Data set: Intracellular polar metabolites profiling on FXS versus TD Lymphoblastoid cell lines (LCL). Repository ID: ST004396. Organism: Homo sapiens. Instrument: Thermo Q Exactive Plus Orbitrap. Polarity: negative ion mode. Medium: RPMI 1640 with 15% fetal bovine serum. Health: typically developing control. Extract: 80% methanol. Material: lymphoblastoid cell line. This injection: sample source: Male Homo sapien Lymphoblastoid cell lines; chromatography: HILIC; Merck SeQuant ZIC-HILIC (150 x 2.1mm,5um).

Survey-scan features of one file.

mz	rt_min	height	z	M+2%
97.107	8.23	4.3e4	-	-
159.129	8.23	4.1e4	-	-
257.078	8.24	1.2e5	1	24
123.992	8.25	1.9e5	-	-
167.996	8.25	1.3e5	-	-
624.067	8.25	7.6e4	1	19
173.118	8.25	7.2e4	-	-
499.052	8.26	1.8e5	-	-
124.021	8.28	1.2e5	-	-
521.035	8.28	1.0e5	-	-
163.999	8.28	7.8e4	-	-
159.102	8.28	6.4e4	-	-
543.002	8.28	4.7e4	-	-
73.028	8.30	4.3e5	-	-
144.056	8.30	1.9e5	-	-
108.055	8.30	1.2e5	-	-
96.055	8.30	1.2e5	-	-
396.006	8.30	1.1e5	1	30
137.046	8.30	1.1e5	-	-
176.046	8.30	9.7e4	-	-
176.057	8.30	8.5e4	-	-
297.973	8.30	7.4e4	-	-
468.130	8.30	7.4e4	-	-
249.055	8.30	5.2e4	-	-
156.110	8.30	5.1e4	-	-
286.978	8.30	5.0e4	-	-
155.070	8.30	5.0e4	-	-
224.094	8.30	4.7e4	-	-
89.013	8.30	4.2e4	-	-
418.001	8.31	9.3e4	1	10
223.074	8.31	5.7e4	-	-
311.110	8.31	4.5e4	-	-
313.072	8.31	4.0e4	-	-
95.024	8.33	3.3e5	-	-
110.035	8.33	3.1e5	-	-
149.046	8.33	2.7e5	-	-
202.073	8.33	2.1e5	-	-
160.051	8.33	1.9e5	-	-
198.078	8.33	1.8e5	-	-
190.073	8.33	1.7e5	-	-
